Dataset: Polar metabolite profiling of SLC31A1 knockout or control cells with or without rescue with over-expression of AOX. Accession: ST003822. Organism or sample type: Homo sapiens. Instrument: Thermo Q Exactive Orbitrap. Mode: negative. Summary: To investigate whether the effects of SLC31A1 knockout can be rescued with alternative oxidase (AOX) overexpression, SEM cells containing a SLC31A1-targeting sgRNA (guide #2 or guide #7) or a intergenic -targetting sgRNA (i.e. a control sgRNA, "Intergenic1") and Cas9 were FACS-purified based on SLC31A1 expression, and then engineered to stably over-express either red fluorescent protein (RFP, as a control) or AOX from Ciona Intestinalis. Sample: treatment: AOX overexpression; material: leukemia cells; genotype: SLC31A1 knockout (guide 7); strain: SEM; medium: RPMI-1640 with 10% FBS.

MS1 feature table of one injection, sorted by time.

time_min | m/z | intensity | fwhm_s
7.78 | 124.988 | 2.8e5 | 24
7.78 | 290.057 | 2.6e5 | 9
7.78 | 167.021 | 2.4e5 | 9
7.78 | 515.035 | 2.3e5 | 7
7.78 | 373.063 | 1.8e5 | 15
7.78 | 220.984 | 1.8e5 | 13
7.78 | 163.038 | 1.7e5 | 7
7.78 | 365.084 | 1.5e5 | 7
7.78 | 353.037 | 1.5e5 | 7
7.78 | 102.999 | 1.3e5 | 7
7.78 | 420.087 | 1.3e5 | 4
7.78 | 394.009 | 1.3e5 | 9
7.78 | 163.002 | 1.3e5 | 9
7.78 | 365.073 | 1.3e5 | 38
7.78 | 292.056 | 9.9e4 | 10
7.78 | 238.979 | 8.6e4 | 4
7.78 | 399.096 | 8.6e4 | 4
7.78 | 83.762 | 6.7e4 | 6
7.80 | 365.014 | 1.7e5 | 10
7.80 | 201.052 | 8.2e5 | 13
7.80 | 105.008 | 4.6e5 | 13
7.80 | 354.069 | 3.5e5 | 15
7.80 | 102.976 | 2.1e5 | 9
7.80 | 350.043 | 2.0e5 | 12
7.80 | 359.084 | 1.6e5 | 4
7.80 | 319.079 | 1.6e5 | 27
7.80 | 247.063 | 1.5e5 | 10
7.80 | 459.100 | 1.2e5 | 21
7.80 | 260.050 | 1.0e5 | 4
7.80 | 383.084 | 8.6e4 | 4
7.80 | 395.045 | 7.5e4 | 9
7.80 | 263.088 | 6.6e4 | 4
7.83 | 356.056 | 2.1e5 | 25
7.83 | 73.029 | 1.6e5 | 12
7.83 | 325.060 | 8.1e4 | 7
7.83 | 388.090 | 7.5e4 | 6
7.83 | 401.084 | 6.7e4 | 6
7.85 | 341.019 | 1.3e6 | 8
7.85 | 219.051 | 9.6e5 | 18
7.85 | 263.058 | 7.4e5 | 9
7.85 | 338.078 | 4.6e5 | 7
7.85 | 211.002 | 4.6e5 | 12
7.85 | 418.996 | 3.5e5 | 7
7.85 | 213.982 | 3.5e5 | 55
7.85 | 487.040 | 3.2e5 | 7
7.85 | 189.004 | 3.1e5 | 27
7.85 | 371.030 | 2.3e5 | 9
7.85 | 212.057 | 2.1e5 | 6
7.85 | 144.002 | 1.9e5 | 6
7.85 | 247.027 | 1.3e5 | 6
7.85 | 352.057 | 1.3e5 | 9
7.85 | 222.981 | 1.1e5 | 4
7.85 | 331.089 | 1.0e5 | 4
7.85 | 448.078 | 9.4e4 | 4
7.85 | 368.090 | 9.3e4 | 7
7.85 | 377.055 | 8.3e4 | 4
7.85 | 449.007 | 8.0e4 | 6
7.85 | 426.097 | 7.0e4 | 6
7.87 | 248.047 | 7.7e4 | 13
7.87 | 87.009 | 1.2e6 | 10
7.87 | 134.987 | 1.1e6 | 9
7.87 | 163.019 | 1.1e6 | 13
7.87 | 185.010 | 9.1e5 | 18
7.87 | 281.058 | 6.9e5 | 4
7.87 | 249.043 | 4.9e5 | 7
7.87 | 162.968 | 4.8e5 | 4
7.87 | 369.086 | 2.8e5 | 9
7.87 | 441.090 | 1.7e5 | 24
7.87 | 293.069 | 1.5e5 | 10
7.87 | 258.985 | 1.4e5 | 4
7.87 | 229.959 | 1.3e5 | 6
7.87 | 433.063 | 1.2e5 | 4
7.87 | 229.986 | 1.2e5 | 3
7.87 | 250.065 | 1.1e5 | 3
7.87 | 271.047 | 9.1e4 | 4
7.89 | 323.009 | 2.1e5 | 10
7.89 | 325.024 | 7.5e4 | 7
7.90 | 299.062 | 1.4e6 | 9
7.90 | 313.024 | 1.3e6 | 6
7.90 | 320.999 | 1.1e6 | 11
7.90 | 155.000 | 9.8e5 | 7
7.90 | 321.047 | 7.5e5 | 25
7.90 | 316.992 | 4.3e5 | 12
7.90 | 72.993 | 4.1e5 | 12
7.90 | 197.808 | 4.0e5 | 4
7.90 | 376.051 | 3.5e5 | 25
7.90 | 192.989 | 2.5e5 | 10
7.90 | 351.056 | 2.3e5 | 7
7.90 | 230.067 | 2.3e5 | 27
7.90 | 459.045 | 2.2e5 | 7
7.90 | 423.079 | 1.7e5 | 4
7.90 | 343.035 | 1.6e5 | 7
7.90 | 246.061 | 1.2e5 | 7
7.90 | 294.083 | 1.2e5 | 4
7.90 | 616.087 | 9.8e4 | 4
7.90 | 534.024 | 9.5e4 | 4
7.92 | 295.013 | 2.6e5 | 6
7.92 | 391.002 | 2.4e5 | 6
7.92 | 431.051 | 1.2e5 | 7
7.92 | 189.041 | 4.2e5 | 16
